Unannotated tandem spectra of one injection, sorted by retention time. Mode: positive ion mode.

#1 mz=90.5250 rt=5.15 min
79.022 55, 88.021 100

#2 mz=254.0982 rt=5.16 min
74.929 27, 109.100 46, 133.065 25, 164.115 25, 172.095 100, 177.159 26, 232.097 24, 237.223 31
239.149 14, 254.099 38

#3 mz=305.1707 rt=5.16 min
145.099 21, 161.129 26, 183.074 18, 186.973 22, 192.187 21, 193.139 19, 225.954 19, 247.281 21
303.196 21, 305.172 100

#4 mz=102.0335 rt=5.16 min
79.021 52, 84.956 27, 88.022 100, 97.028 51, 100.032 40

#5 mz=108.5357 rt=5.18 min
87.004 61, 89.007 16, 96.005 55, 98.014 100

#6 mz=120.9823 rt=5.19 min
84.962 97, 94.062 73, 97.029 100, 102.968 66

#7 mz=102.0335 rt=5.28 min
84.958 47, 88.527 69, 88.904 37, 99.530 100

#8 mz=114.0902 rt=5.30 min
87.039 10, 94.044 13, 102.080 11, 114.090 100

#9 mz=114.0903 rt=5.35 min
113.115 16, 113.969 5, 114.028 19, 114.091 100

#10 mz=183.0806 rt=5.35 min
105.034 100, 116.972 11, 128.988 14, 141.958 46, 146.949 20, 155.078 12, 159.978 17, 166.059 13
177.981 17, 183.078 82

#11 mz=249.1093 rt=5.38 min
117.064 24, 148.028 21, 189.165 24, 226.966 20, 230.121 24, 236.082 32, 238.173 24, 243.125 14
245.104 24, 249.109 100

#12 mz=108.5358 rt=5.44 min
87.004 84, 95.881 88, 97.025 89, 98.011 82, 98.093 86, 98.866 85, 106.035 100

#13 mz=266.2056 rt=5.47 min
96.876 12, 167.122 14, 177.109 11, 184.106 9, 186.115 33, 205.977 12, 226.215 13, 238.179 13
249.179 10, 266.208 100

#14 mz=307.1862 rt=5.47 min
80.951 48, 98.058 43, 230.076 44, 245.228 52, 248.881 50, 249.101 40, 256.150 50, 263.107 53
266.215 100, 307.187 69

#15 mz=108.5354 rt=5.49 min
89.936 48, 96.997 100, 98.016 97

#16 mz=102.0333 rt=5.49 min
79.017 29, 84.956 36, 85.009 9, 88.006 29, 88.024 100, 91.027 39, 97.026 35

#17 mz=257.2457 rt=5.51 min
97.101 35, 115.098 38, 116.983 46, 117.088 38, 120.988 52, 219.210 45, 238.913 59, 239.146 63
255.199 36, 257.244 100

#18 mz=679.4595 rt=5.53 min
265.097 23, 289.069 25, 321.335 24, 328.048 23, 367.896 31, 419.684 20, 482.322 23, 605.259 22
659.354 21, 679.459 100

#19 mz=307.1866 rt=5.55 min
80.946 14, 83.021 12, 123.081 13, 163.038 13, 171.121 14, 220.106 14, 227.053 13, 266.942 16
305.138 18, 307.190 100

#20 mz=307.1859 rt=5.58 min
113.024 38, 152.114 32, 209.082 35, 253.060 44, 260.996 31, 265.236 34, 278.696 29, 287.203 32
288.282 40, 307.187 100

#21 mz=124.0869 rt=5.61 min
92.071 12, 92.876 6, 93.880 5, 95.051 25, 98.022 12, 100.030 27, 122.084 11, 124.085 100

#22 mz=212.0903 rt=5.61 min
129.042 48, 130.042 50, 130.089 54, 154.008 47, 173.983 51, 186.957 56, 189.001 67, 195.042 46
198.114 51, 212.093 100

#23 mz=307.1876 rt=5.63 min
171.020 23, 177.075 19, 198.083 20, 199.993 38, 216.985 22, 265.988 19, 266.870 18, 277.877 23
297.176 19, 307.186 100

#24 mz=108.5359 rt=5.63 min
93.058 63, 98.018 12, 98.509 100, 99.436 24, 99.575 20, 105.013 29, 108.536 58

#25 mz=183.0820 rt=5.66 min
105.033 49, 124.038 47, 141.953 40, 141.977 46, 156.139 48, 159.964 71, 168.066 41, 169.008 50
177.979 41, 183.083 100

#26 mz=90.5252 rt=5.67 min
88.023 100, 88.088 13

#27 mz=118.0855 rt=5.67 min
112.967 15, 118.086 100

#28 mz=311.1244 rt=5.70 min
101.058 21, 142.936 32, 175.141 23, 233.150 15, 268.868 15, 270.239 21, 293.208 19, 295.224 15
309.131 19, 311.126 100

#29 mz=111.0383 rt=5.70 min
88.025 94, 88.103 36, 100.030 100

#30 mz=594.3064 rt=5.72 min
176.005 11, 210.068 11, 292.143 10, 300.723 15, 302.155 11, 311.124 100, 311.340 12, 312.123 12
335.284 12, 592.396 15

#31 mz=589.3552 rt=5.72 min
208.111 18, 241.108 20, 289.143 100, 290.146 20, 306.166 32, 311.123 19, 331.694 20, 336.224 20
408.297 22, 509.312 18

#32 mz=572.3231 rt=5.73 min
160.084 33, 218.166 36, 258.234 37, 289.141 100, 328.310 33, 344.225 36, 401.219 32, 430.726 34
466.140 37, 532.298 34

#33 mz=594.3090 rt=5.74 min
85.097 12, 100.076 12, 155.068 14, 240.106 12, 265.094 11, 275.117 14, 311.125 100, 312.124 38
403.260 13, 594.304 12

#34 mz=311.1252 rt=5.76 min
85.099 17, 111.080 21, 135.077 19, 137.130 18, 142.939 19, 172.011 18, 177.162 23, 227.133 19
277.188 19, 311.125 100

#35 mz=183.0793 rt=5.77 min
96.974 31, 97.967 30, 105.032 57, 105.946 22, 140.085 63, 141.960 37, 143.954 46, 161.971 43
183.080 100

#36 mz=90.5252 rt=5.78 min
79.017 100, 88.024 42

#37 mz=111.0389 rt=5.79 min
77.997 70, 87.000 52, 88.026 71, 97.028 66, 99.011 70, 100.012 100, 106.012 80, 106.086 13
109.021 72

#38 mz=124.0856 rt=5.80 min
79.019 20, 97.031 18, 100.033 20, 101.025 18, 101.992 18, 104.969 13, 105.001 19, 114.020 23
124.087 100

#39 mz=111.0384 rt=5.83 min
79.017 62, 82.867 40, 86.998 50, 87.999 59, 88.021 100, 96.008 57, 100.036 70, 106.014 56
106.028 57, 109.040 56

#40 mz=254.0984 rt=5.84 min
83.088 55, 122.059 46, 149.138 56, 153.123 43, 157.122 49, 172.100 100, 175.939 41, 194.075 53
197.163 41, 237.116 46

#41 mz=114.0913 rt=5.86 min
113.022 20, 113.067 22, 114.090 100

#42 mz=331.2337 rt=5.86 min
91.051 25, 121.097 31, 218.029 35, 220.941 23, 252.141 22, 266.225 23, 271.201 100, 289.181 23
308.907 23, 315.193 31

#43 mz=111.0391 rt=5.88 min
78.957 55, 87.004 88, 88.003 84, 88.023 77, 97.008 99, 97.027 100, 99.013 70

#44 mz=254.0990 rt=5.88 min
134.964 32, 139.118 31, 156.930 32, 172.094 75, 173.103 34, 180.782 41, 196.962 30, 211.153 36
219.214 39, 254.101 100

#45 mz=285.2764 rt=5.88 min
89.057 38, 95.090 31, 97.062 28, 156.067 25, 165.092 21, 197.247 23, 204.897 24, 225.086 25
243.228 22, 285.275 100

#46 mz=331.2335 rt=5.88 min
109.098 43, 113.071 59, 132.994 44, 151.079 46, 162.130 51, 207.000 44, 222.152 52, 271.208 100
276.831 50, 313.252 43

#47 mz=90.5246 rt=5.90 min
88.021 100

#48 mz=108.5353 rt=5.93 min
86.508 50, 95.630 16, 96.923 40, 97.513 50, 98.010 37, 98.510 100, 99.508 44

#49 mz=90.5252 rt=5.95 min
88.025 100

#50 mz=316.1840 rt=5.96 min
147.081 79, 157.077 76, 174.109 67, 250.930 73, 254.955 74, 263.231 86, 265.249 74, 268.194 100
271.128 86, 279.045 87

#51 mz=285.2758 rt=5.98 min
80.948 71, 95.087 100, 140.111 81, 145.142 70, 159.079 87, 171.113 85, 226.953 78, 251.198 91
267.169 90, 283.167 75

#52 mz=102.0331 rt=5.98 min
79.019 66, 84.958 48, 88.023 100, 97.030 50, 102.032 52

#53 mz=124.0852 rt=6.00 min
92.025 41, 100.030 57, 105.934 43, 119.930 58, 124.086 100

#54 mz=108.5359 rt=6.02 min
86.004 82, 87.000 100, 96.005 93, 106.010 80

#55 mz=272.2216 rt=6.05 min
88.071 59, 90.054 100, 123.116 48, 125.093 60, 130.085 54, 148.083 41, 163.147 54, 207.237 44
224.207 53, 272.218 53

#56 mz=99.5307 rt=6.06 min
79.017 49, 79.031 53, 87.005 68, 88.022 66, 91.024 54, 97.007 55, 97.025 100, 97.068 16

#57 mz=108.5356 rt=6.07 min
87.006 47, 90.943 28, 98.012 100

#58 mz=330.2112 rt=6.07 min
109.100 86, 161.132 69, 163.144 68, 193.156 72, 255.234 86, 269.233 70, 273.135 100, 313.185 77
313.230 72, 314.192 66

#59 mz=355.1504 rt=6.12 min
80.052 19, 142.936 21, 165.041 19, 213.186 19, 296.299 19, 331.182 15, 333.111 19, 339.249 15
347.190 15, 355.151 100

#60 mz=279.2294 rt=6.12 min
93.071 43, 95.083 43, 109.106 46, 123.116 48, 137.143 50, 191.147 38, 221.154 42, 238.188 41
246.023 45, 279.226 100

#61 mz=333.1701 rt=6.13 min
105.052 10, 196.124 8, 202.817 9, 253.213 100, 254.216 17, 256.042 9, 287.938 9, 313.184 11
331.155 8, 331.295 8

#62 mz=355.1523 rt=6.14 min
113.075 16, 125.096 16, 142.937 18, 227.133 19, 238.237 17, 274.860 15, 318.941 18, 331.314 18
336.278 16, 355.150 100

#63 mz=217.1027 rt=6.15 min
94.894 42, 185.844 52, 201.015 34, 207.054 43, 217.104 100

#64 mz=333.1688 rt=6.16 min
91.049 11, 119.000 11, 150.064 10, 165.064 11, 187.145 11, 253.212 100, 254.220 32, 315.185 11
317.045 11, 331.301 11

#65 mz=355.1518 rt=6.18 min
82.024 38, 101.055 35, 125.098 35, 135.121 38, 142.942 61, 219.207 38, 229.163 37, 262.215 56
331.303 36, 355.152 100

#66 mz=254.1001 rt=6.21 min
85.101 41, 107.083 52, 172.094 100, 178.074 50, 186.159 38, 193.153 35, 194.081 41, 219.213 50
237.021 36, 254.098 81

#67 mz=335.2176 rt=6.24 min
178.945 25, 212.235 25, 221.160 29, 223.128 25, 273.182 23, 274.204 27, 295.240 25, 308.907 30
319.286 25, 335.220 100

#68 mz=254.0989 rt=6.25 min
129.092 52, 135.114 45, 167.145 42, 172.097 49, 173.097 30, 187.115 30, 195.145 30, 198.089 38
199.170 28, 254.102 100

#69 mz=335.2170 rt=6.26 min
161.097 23, 162.918 21, 179.104 25, 198.072 21, 263.120 23, 294.241 25, 299.250 29, 312.833 21
333.188 25, 335.214 100

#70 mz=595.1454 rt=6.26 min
167.068 53, 294.239 73, 298.164 44, 311.189 55, 335.212 53, 365.136 48, 385.096 57, 399.163 45
554.008 78, 577.134 100

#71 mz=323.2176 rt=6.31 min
95.082 11, 115.075 39, 215.065 37, 245.886 11, 265.220 38, 279.015 27, 305.211 31, 305.273 5
321.241 32, 323.217 100

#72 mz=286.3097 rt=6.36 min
93.069 22, 107.050 15, 165.172 18, 207.172 10, 211.205 10, 253.158 12, 262.237 13, 268.293 11
284.326 23, 286.308 100

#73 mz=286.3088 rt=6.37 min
83.088 17, 87.041 18, 192.814 11, 241.201 14, 244.124 13, 252.112 12, 268.296 14, 282.923 15
284.332 14, 286.310 100

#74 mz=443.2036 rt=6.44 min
142.941 8, 167.044 8, 195.122 12, 243.156 7, 319.235 9, 363.304 7, 419.179 12, 420.172 8
437.184 9, 443.204 100

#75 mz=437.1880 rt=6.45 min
225.152 21, 261.175 21, 287.193 23, 331.219 20, 341.265 100, 342.267 17, 357.237 29, 376.235 18
421.218 81, 437.183 38

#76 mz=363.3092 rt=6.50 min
83.061 40, 89.057 33, 111.120 33, 133.089 41, 162.105 29, 177.119 39, 195.126 53, 235.127 36
301.132 39, 363.305 100

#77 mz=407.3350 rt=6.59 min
85.110 66, 89.058 65, 90.064 53, 133.084 100, 141.120 51, 238.216 55, 239.149 98, 347.175 55
398.274 61, 407.334 58

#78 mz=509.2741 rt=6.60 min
254.105 4, 327.196 4, 427.383 5, 429.319 100, 430.320 18, 431.327 4, 432.323 7, 495.383 9
498.487 4, 507.328 7

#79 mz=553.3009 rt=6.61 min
117.090 3, 133.085 3, 437.299 3, 451.366 3, 473.343 100, 473.403 3, 474.346 34, 474.435 3
475.349 3, 551.353 19

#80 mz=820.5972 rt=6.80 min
113.130 23, 133.085 26, 177.107 31, 222.134 25, 225.089 21, 240.150 21, 317.689 23, 421.261 22
674.173 23, 820.602 100

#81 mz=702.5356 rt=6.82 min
95.951 11, 97.099 9, 127.145 13, 133.084 33, 175.107 10, 177.112 16, 208.151 9, 360.158 9
685.510 12, 702.535 100

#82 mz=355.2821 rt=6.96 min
99.118 11, 162.100 13, 197.222 11, 259.261 22, 276.288 21, 297.097 11, 331.303 15, 337.279 13
340.360 12, 355.280 100

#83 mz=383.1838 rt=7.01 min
107.079 50, 129.058 49, 142.938 56, 178.116 71, 255.244 68, 274.172 65, 355.162 56, 364.321 55
381.329 59, 383.187 100

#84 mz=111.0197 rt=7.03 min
89.022 7, 96.903 50, 100.010 100, 109.019 31

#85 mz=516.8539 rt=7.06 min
89.058 44, 133.086 100, 167.078 51, 188.109 56, 315.295 44, 323.223 47, 414.993 44, 417.738 47
506.369 50, 516.849 82

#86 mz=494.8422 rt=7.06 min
83.085 83, 89.057 66, 133.084 100, 221.134 74, 392.755 76, 393.251 50, 419.232 58, 483.841 79
486.330 77, 487.345 62

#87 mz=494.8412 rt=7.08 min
89.062 82, 141.166 74, 157.100 80, 175.023 78, 221.128 70, 254.141 72, 283.173 100, 320.228 72
345.230 82, 486.325 83

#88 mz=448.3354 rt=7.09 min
131.071 41, 133.086 47, 155.100 61, 177.109 89, 340.230 46, 340.705 61, 351.193 54, 415.326 59
439.816 52, 442.302 100

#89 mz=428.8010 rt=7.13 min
89.057 58, 104.010 46, 133.086 69, 133.102 41, 139.090 55, 144.074 53, 203.143 45, 329.192 50
420.776 46, 427.210 100

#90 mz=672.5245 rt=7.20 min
147.113 36, 173.153 67, 174.156 30, 197.228 30, 231.193 30, 325.271 35, 613.431 32, 655.497 32
657.528 30, 672.519 100

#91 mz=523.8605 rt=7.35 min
133.084 54, 177.109 77, 210.118 56, 283.171 60, 381.322 48, 403.249 49, 515.352 53, 515.844 82
523.859 100, 523.867 61

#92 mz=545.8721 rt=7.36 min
87.045 52, 129.053 53, 144.078 51, 244.166 54, 305.749 52, 308.725 55, 330.255 51, 389.256 74
542.811 61, 545.874 100

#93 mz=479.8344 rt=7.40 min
89.059 89, 117.088 49, 133.087 82, 221.149 56, 232.128 78, 362.227 75, 370.731 52, 373.210 56
469.333 49, 471.322 100

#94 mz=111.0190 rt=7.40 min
97.013 84, 100.012 100

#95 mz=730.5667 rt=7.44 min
97.103 8, 115.111 21, 173.152 26, 174.156 11, 307.260 9, 483.353 8, 515.254 8, 633.470 8
713.532 10, 730.568 100

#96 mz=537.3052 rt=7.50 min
143.071 5, 293.176 5, 296.929 5, 313.261 5, 327.200 10, 339.169 6, 391.365 7, 457.347 100
458.351 37, 537.302 6

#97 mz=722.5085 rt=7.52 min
133.081 10, 311.284 6, 449.290 10, 453.180 6, 453.963 6, 457.345 10, 603.313 8, 719.476 10
719.561 8, 722.507 100

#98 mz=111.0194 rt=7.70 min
97.007 77, 106.014 100

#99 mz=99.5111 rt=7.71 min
97.008 100, 99.512 73

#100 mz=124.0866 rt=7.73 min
75.086 7, 96.111 9, 103.975 8, 107.081 9, 108.071 5, 124.085 100

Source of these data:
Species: Homo sapiens
Acquired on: maXis
Sample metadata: method: C18 positive ESI, maXis Q-TOF; time: week 0; material: skin swab, Arm; treatment: personal products before study; clinical group: healthy
Dataset: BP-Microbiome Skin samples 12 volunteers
